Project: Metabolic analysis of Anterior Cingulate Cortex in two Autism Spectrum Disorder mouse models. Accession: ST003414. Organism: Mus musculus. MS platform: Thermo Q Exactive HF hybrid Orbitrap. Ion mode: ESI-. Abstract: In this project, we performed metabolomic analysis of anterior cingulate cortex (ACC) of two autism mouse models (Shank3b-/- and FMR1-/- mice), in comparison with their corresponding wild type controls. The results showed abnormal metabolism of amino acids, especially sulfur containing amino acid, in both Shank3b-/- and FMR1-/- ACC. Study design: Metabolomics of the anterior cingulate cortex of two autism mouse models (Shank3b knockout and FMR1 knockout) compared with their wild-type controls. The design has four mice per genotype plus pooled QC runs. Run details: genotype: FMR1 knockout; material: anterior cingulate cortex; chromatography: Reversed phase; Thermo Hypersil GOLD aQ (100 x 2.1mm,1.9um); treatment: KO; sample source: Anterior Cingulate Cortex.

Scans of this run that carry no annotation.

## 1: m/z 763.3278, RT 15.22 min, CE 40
#1 234.1564  10.6%
#2 274.8815  100.0%
#3 302.2763  43.6%
#4 302.3181  22.2%
#5 314.1107  10.6%
#6 366.7797  11.8%
#7 445.5399  10.8%
#8 501.0920  39.7%
#9 519.1042  21.6%
#10 540.9771  10.0%
#11 604.8044  10.2%

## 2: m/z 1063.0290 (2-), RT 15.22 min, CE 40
#1 209.0822  13.1%
#2 209.1483  13.5%
#3 213.3232  12.9%
#4 218.4238  13.5%
#5 290.0880  100.0%
#6 302.2943  38.0%
#7 360.8264  15.3%
#8 533.9118  14.9%
#9 581.1819  32.4%
#10 714.1003  15.3%
#11 917.4724  50.9%
#12 917.9783  40.9%
#13 918.4832  30.0%
#14 1064.9656  14.4%
#15 1544.8551  42.7%
#16 1545.8672  50.6%
#17 1546.8585  26.1%

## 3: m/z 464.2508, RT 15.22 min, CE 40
#1 52.9119  52.1%
#2 78.9591  72.4%
#3 111.0187  54.4%
#4 147.9295  52.8%
#5 302.2923  64.4%
#6 446.2387  100.0%

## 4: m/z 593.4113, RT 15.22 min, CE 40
#1 59.7657  44.6%
#2 65.7017  45.1%
#3 110.5142  49.0%
#4 114.1833  54.4%
#5 131.6156  51.9%
#6 146.7006  50.4%
#7 302.2775  100.0%
#8 302.3100  62.1%
#9 505.0300  51.8%

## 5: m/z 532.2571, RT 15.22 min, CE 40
#1 50.4897  42.7%
#2 94.5892  43.9%
#3 130.4182  41.1%
#4 313.4018  51.0%
#5 367.5732  47.3%
#6 514.2495  100.0%

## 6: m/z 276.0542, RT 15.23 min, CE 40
#1 110.9866  21.0%
#2 130.0180  94.4%
#3 131.0143  100.0%
#4 144.0334  41.0%
#5 145.0300  51.4%
#6 192.8099  23.3%
#7 232.0482  30.2%
#8 276.0548  57.1%

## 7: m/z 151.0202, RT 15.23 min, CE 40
#1 73.0067  5.3%
#2 118.8999  9.9%
#3 129.1508  5.2%
#4 131.0140  100.0%
#5 132.0134  28.0%
#6 136.0174  14.2%
#7 151.0221  6.2%

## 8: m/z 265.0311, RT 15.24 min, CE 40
#1 96.9604  10.3%
#2 113.9087  9.0%
#3 117.9218  8.5%
#4 131.0138  23.8%
#5 133.0097  100.0%
#6 172.9436  10.2%
#7 221.0237  24.3%
#8 265.0319  38.6%

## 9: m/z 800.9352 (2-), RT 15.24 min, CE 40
#1 110.8704  56.9%
#2 111.8257  58.2%
#3 129.6835  66.4%
#4 129.6946  64.7%
#5 143.5831  48.0%
#6 167.3574  49.3%
#7 253.8569  50.5%
#8 262.6752  61.1%
#9 302.2841  100.0%
#10 342.6265  45.0%
#11 371.4593  60.6%
#12 372.6034  52.9%
#13 1287.5173  73.3%
#14 1542.8107  84.3%
#15 1543.8372  76.2%

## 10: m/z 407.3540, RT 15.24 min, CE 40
#1 99.9260  14.7%
#2 115.9210  8.0%
#3 116.9289  18.7%
#4 133.1659  7.0%
#5 142.9261  6.7%
#6 243.7350  6.7%
#7 302.2704  12.3%
#8 302.3103  16.6%
#9 407.3534  100.0%

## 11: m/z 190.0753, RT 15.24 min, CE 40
#1 58.9946  100.0%
#2 67.9696  48.2%
#3 74.0307  54.1%
#4 124.1081  45.0%
#5 143.9310  41.4%
#6 158.0496  55.6%

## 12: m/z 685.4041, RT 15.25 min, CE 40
#1 138.8383  2.6%
#2 141.1715  2.4%
#3 222.0640  3.0%
#4 287.7950  2.7%
#5 363.1500  34.0%
#6 365.1289  8.7%
#7 381.1598  100.0%
#8 423.1158  10.7%
#9 441.1249  6.1%
#10 459.1342  4.6%
#11 584.3666  3.2%
#12 625.2781  3.9%
#13 625.3830  56.0%
#14 625.4811  2.4%

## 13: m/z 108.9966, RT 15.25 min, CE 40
#1 60.9752  5.5%
#2 76.9703  100.0%
#3 89.0664  3.4%
#4 90.9860  8.1%
#5 94.9809  22.7%
#6 108.9966  27.3%

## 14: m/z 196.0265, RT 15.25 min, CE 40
#1 65.0018  26.2%
#2 132.0137  93.3%
#3 133.0098  100.0%
#4 176.0200  85.8%
#5 177.0168  32.7%
#6 178.0161  51.1%

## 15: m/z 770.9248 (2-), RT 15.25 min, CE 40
#1 114.1776  22.8%
#2 142.0521  23.8%
#3 189.3936  24.3%
#4 279.2339  22.1%
#5 281.2505  46.9%
#6 283.2638  29.0%
#7 290.0892  42.9%
#8 302.2939  100.0%
#9 438.1416  37.5%
#10 586.4540  22.7%
#11 835.2765  42.7%
#12 946.0881  22.9%
#13 950.8176  27.7%

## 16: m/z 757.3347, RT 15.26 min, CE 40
#1 105.9850  25.1%
#2 115.9214  79.8%
#3 130.9449  35.4%
#4 264.7671  24.2%
#5 309.2805  100.0%
#6 345.3941  24.0%
#7 675.1835  30.6%

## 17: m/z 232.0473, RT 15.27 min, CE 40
#1 59.0139  35.9%
#2 59.0691  8.8%
#3 79.9834  8.9%
#4 142.9254  20.7%
#5 143.9248  10.9%
#6 199.7892  9.9%
#7 232.0475  100.0%

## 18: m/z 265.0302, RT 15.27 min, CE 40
#1 59.0140  6.7%
#2 96.9601  12.1%
#3 101.1381  6.8%
#4 104.8737  6.4%
#5 131.0141  13.2%
#6 133.0094  100.0%
#7 221.0244  20.4%
#8 265.0304  22.6%

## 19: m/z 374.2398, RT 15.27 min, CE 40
#1 126.8691  7.3%
#2 130.0176  100.0%
#3 131.0143  12.4%
#4 224.0383  6.8%
#5 302.2853  23.4%
#6 302.9796  7.4%

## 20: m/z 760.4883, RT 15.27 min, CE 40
#1 77.8954  25.6%
#2 78.9592  90.2%
#3 89.9212  27.3%
#4 152.9959  61.1%
#5 171.8797  25.5%
#6 253.2171  73.4%
#7 255.2335  100.0%
#8 281.2478  35.5%
#9 283.2407  34.5%
#10 302.2762  87.7%
#11 327.2328  81.5%
#12 411.5047  32.7%
#13 618.2547  33.6%
#14 673.4830  68.8%

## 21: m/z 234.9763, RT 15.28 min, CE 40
#1 59.0140  100.0%
#2 103.0019  1.1%
#3 148.9394  3.8%
#4 190.9872  2.1%
#5 191.9848  1.5%
#6 207.9527  4.6%
#7 234.9769  3.8%

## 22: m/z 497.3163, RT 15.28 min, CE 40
#1 67.9323  8.3%
#2 73.0911  8.1%
#3 96.9605  58.0%
#4 129.9057  8.7%
#5 158.9916  6.9%
#6 243.9159  9.3%
#7 497.3166  100.0%

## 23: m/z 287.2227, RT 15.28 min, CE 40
#1 54.6726  88.1%
#2 58.4011  86.7%
#3 82.0666  84.8%
#4 91.4281  95.4%
#5 156.2754  88.6%
#6 178.4776  85.2%
#7 234.7081  89.7%
#8 237.5274  100.0%

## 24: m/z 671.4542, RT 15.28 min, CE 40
#1 51.9332  14.6%
#2 58.9809  16.4%
#3 129.9158  17.9%
#4 202.9901  18.4%
#5 374.7771  20.1%
#6 381.1583  41.4%
#7 408.4480  17.6%
#8 671.4572  100.0%

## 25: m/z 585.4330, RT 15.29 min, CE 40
#1 96.9605  60.1%
#2 101.1390  51.5%
#3 172.9582  62.0%
#4 200.8596  62.6%
#5 259.8229  57.5%
#6 302.2803  100.0%
#7 302.3145  64.6%

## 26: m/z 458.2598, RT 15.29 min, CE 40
#1 56.0467  20.8%
#2 142.9255  23.8%
#3 158.0009  21.7%
#4 167.8743  19.3%
#5 284.8567  21.3%
#6 458.2599  100.0%

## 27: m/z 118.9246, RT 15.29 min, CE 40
#1 99.9264  1.4%
#2 101.9243  2.6%
#3 105.1139  0.7%
#4 118.9246  100.0%

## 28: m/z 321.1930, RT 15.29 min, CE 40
#1 50.9981  3.3%
#2 74.9910  4.3%
#3 76.9703  48.6%
#4 92.9066  3.8%
#5 94.9808  8.3%
#6 150.9899  7.8%
#7 167.8726  3.2%
#8 248.0190  3.6%
#9 287.1501  7.5%
#10 303.1825  47.5%
#11 305.1581  4.2%
#12 321.1924  100.0%

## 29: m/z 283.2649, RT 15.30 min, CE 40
#1 283.1913  1.0%
#2 283.2649  100.0%
#3 283.3024  1.0%

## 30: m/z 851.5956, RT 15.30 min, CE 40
#1 98.0867  24.4%
#2 104.8782  21.9%
#3 112.0509  20.7%
#4 132.8437  23.9%
#5 216.8826  24.5%
#6 302.2986  44.0%
#7 607.3694  100.0%
#8 822.9661  29.9%
#9 851.5912  92.4%
